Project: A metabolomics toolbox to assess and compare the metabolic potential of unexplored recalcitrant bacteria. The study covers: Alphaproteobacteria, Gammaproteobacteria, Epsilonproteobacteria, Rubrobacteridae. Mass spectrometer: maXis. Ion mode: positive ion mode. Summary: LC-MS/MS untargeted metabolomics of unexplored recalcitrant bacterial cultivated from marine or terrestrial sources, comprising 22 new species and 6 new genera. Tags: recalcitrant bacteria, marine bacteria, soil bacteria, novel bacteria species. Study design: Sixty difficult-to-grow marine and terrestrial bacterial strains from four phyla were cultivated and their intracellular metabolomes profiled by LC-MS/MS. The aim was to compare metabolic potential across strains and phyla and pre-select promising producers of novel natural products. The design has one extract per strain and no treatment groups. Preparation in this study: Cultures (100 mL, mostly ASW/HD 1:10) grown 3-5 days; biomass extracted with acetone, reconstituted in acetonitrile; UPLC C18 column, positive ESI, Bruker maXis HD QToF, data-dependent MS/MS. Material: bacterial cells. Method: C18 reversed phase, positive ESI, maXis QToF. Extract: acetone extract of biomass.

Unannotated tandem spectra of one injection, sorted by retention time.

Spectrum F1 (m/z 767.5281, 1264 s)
W [below 5%]: m/z 90.977 311.297 362.928
M [5-20%]: m/z 226.952 703.495 765.498
S [above 20% of base peak]: m/z 767.528

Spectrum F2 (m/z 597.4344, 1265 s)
W [below 5%]: m/z 595.379 595.880
S [above 20% of base peak]: m/z 597.434

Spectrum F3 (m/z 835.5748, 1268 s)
W [below 5%]: m/z 90.976 226.952 551.303 833.559
S [above 20% of base peak]: m/z 835.574

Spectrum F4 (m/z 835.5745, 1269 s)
W [below 5%]: m/z 226.952 551.303 833.557
S [above 20% of base peak]: m/z 835.576

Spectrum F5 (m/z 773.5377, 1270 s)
W [below 5%]: m/z 90.977 226.952 463.251
S [above 20% of base peak]: m/z 773.538

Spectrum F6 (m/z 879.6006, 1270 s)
W [below 5%]: m/z 595.331 877.585
S [above 20% of base peak]: m/z 879.601

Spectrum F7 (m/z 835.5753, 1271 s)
W [below 5%]: m/z 226.952 551.304 833.542
S [above 20% of base peak]: m/z 835.576

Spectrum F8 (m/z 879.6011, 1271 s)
W [below 5%]: m/z 595.329 877.580
S [above 20% of base peak]: m/z 879.601

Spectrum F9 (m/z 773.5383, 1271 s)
W [below 5%]: m/z 90.977 226.952 463.252
S [above 20% of base peak]: m/z 773.538

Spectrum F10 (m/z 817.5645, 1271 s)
W [below 5%]: m/z 507.278
S [above 20% of base peak]: m/z 817.564

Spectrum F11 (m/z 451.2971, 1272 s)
W [below 5%]: m/z 311.296
S [above 20% of base peak]: m/z 451.295

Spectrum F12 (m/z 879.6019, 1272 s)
W [below 5%]: m/z 595.331 877.569
S [above 20% of base peak]: m/z 879.601

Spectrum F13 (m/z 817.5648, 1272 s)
W [below 5%]: m/z 507.278
S [above 20% of base peak]: m/z 817.565

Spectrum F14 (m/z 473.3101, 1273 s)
W [below 5%]: m/z 311.295
S [above 20% of base peak]: m/z 473.309

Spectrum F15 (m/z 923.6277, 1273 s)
W [below 5%]: m/z 639.355 921.597
S [above 20% of base peak]: m/z 923.627

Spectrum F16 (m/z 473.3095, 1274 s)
W [below 5%]: m/z 311.295
S [above 20% of base peak]: m/z 473.308

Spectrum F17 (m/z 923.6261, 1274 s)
W [below 5%]: m/z 639.356 921.595
S [above 20% of base peak]: m/z 923.627

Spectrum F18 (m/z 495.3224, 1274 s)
W [below 5%]: m/z 226.953 311.295
S [above 20% of base peak]: m/z 495.321

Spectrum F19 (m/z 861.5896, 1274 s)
W [below 5%]: m/z 551.303 623.324
S [above 20% of base peak]: m/z 861.591

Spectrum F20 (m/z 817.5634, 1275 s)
W [below 5%]: m/z 90.977 226.952 507.275 579.298
S [above 20% of base peak]: m/z 817.563

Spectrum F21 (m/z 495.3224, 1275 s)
W [below 5%]: m/z 226.952 311.295
S [above 20% of base peak]: m/z 495.321

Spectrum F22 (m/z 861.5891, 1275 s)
W [below 5%]: m/z 551.304 623.325
S [above 20% of base peak]: m/z 861.591

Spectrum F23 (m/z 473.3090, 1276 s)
W [below 5%]: m/z 200.952 311.294
S [above 20% of base peak]: m/z 473.309

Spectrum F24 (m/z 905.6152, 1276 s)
W [below 5%]: m/z 90.977 158.964 226.951 362.928 430.915 595.330 667.351
S [above 20% of base peak]: m/z 905.617

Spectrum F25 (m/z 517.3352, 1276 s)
W [below 5%]: m/z 311.296 312.299 486.318
S [above 20% of base peak]: m/z 517.335

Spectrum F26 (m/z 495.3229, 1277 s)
W [below 5%]: m/z 226.952 311.295 312.298 464.304
S [above 20% of base peak]: m/z 495.322

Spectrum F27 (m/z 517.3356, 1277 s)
W [below 5%]: m/z 311.295 312.298 486.316
S [above 20% of base peak]: m/z 517.335

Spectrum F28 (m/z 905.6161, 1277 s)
W [below 5%]: m/z 90.977 226.952 362.928 430.913 595.330 903.602
S [above 20% of base peak]: m/z 905.617

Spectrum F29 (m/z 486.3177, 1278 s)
W [below 5%]: m/z 311.295 312.298
S [above 20% of base peak]: m/z 486.316

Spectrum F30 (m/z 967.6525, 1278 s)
W [below 5%]: m/z 226.954 683.381 684.388
M [5-20%]: m/z 965.618
S [above 20% of base peak]: m/z 967.653

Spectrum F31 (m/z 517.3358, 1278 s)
W [below 5%]: m/z 311.295 312.297 486.316
S [above 20% of base peak]: m/z 517.335

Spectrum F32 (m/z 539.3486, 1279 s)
W [below 5%]: m/z 311.295 312.298 508.329
S [above 20% of base peak]: m/z 539.348

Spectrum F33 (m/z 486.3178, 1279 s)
W [below 5%]: m/z 311.294
S [above 20% of base peak]: m/z 486.316

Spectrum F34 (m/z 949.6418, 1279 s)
W [below 5%]: m/z 226.952 639.356 640.359 711.374 947.642
S [above 20% of base peak]: m/z 949.644

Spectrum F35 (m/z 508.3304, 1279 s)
W [below 5%]: m/z 311.295 312.300 337.311 473.309
S [above 20% of base peak]: m/z 508.330

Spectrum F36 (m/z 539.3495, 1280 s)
W [below 5%]: m/z 90.976 311.295 312.299 508.330
S [above 20% of base peak]: m/z 539.348

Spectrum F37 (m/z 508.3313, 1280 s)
W [below 5%]: m/z 311.296 337.311 467.350
S [above 20% of base peak]: m/z 508.330

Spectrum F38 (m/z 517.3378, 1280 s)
W [below 5%]: m/z 311.295 312.299 486.317
S [above 20% of base peak]: m/z 517.335

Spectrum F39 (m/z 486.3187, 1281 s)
W [below 5%]: m/z 337.312
S [above 20% of base peak]: m/z 486.317

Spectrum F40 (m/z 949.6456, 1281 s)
W [below 5%]: m/z 90.977 226.952 639.358 640.358 711.374 947.623
S [above 20% of base peak]: m/z 949.643

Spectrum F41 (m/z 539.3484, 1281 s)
W [below 5%]: m/z 90.977 311.296 312.299 508.330 508.829
S [above 20% of base peak]: m/z 539.348

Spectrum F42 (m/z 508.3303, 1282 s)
W [below 5%]: m/z 311.295 337.310 467.349
S [above 20% of base peak]: m/z 508.330

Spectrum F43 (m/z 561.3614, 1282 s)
W [below 5%]: m/z 311.294 312.298 530.342 530.844
S [above 20% of base peak]: m/z 561.361

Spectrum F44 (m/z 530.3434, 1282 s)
W [below 5%]: m/z 311.296 337.312
S [above 20% of base peak]: m/z 530.342

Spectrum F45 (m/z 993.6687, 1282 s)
W [below 5%]: m/z 90.976 226.951 683.383 991.675
S [above 20% of base peak]: m/z 993.669

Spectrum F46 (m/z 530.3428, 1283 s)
W [below 5%]: m/z 311.296 337.310
S [above 20% of base peak]: m/z 530.342

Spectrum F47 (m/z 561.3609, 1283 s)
W [below 5%]: m/z 311.295 312.298 530.342 530.845
S [above 20% of base peak]: m/z 561.360

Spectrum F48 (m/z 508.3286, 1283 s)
W [below 5%]: m/z 337.310 467.350 468.353
S [above 20% of base peak]: m/z 508.329

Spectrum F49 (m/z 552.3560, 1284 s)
W [below 5%]: m/z 89.060 311.294 337.312 517.335 517.833 549.852 550.354
S [above 20% of base peak]: m/z 552.355

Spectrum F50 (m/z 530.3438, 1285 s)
W [below 5%]: m/z 337.311
S [above 20% of base peak]: m/z 530.342

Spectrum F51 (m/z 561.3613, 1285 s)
W [below 5%]: m/z 311.295 312.298 530.342 530.844
S [above 20% of base peak]: m/z 561.360

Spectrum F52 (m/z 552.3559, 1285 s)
W [below 5%]: m/z 311.294 337.311 338.316 517.333 549.852 550.354
S [above 20% of base peak]: m/z 552.356

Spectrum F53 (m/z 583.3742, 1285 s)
W [below 5%]: m/z 226.951 311.295 312.299 549.350 552.860
M [5-20%]: m/z 552.356
S [above 20% of base peak]: m/z 583.374

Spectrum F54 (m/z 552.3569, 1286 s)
W [below 5%]: m/z 311.296 337.311 549.852 550.353 550.855
S [above 20% of base peak]: m/z 552.355

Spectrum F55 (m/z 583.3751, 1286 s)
W [below 5%]: m/z 226.953 242.926 311.297 312.300 549.352 552.858
M [5-20%]: m/z 552.356
S [above 20% of base peak]: m/z 583.375

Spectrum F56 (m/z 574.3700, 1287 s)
W [below 5%]: m/z 311.295 337.310 539.348 539.852 572.366 572.866
M [5-20%]: m/z 571.865
S [above 20% of base peak]: m/z 574.369

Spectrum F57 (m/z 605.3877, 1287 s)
W [below 5%]: m/z 90.976 158.964 265.963 311.294 571.365 571.865 574.869
M [5-20%]: m/z 574.368
S [above 20% of base peak]: m/z 605.388

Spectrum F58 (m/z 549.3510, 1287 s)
W [below 5%]: m/z 89.059
M [5-20%]: m/z 338.315
S [above 20% of base peak]: m/z 337.311 549.351

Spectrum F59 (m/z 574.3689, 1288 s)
W [below 5%]: m/z 311.296 337.312 539.350 539.851 571.867 572.368
S [above 20% of base peak]: m/z 574.369

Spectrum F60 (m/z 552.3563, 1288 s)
W [below 5%]: m/z 337.310 549.852 550.354
S [above 20% of base peak]: m/z 552.356
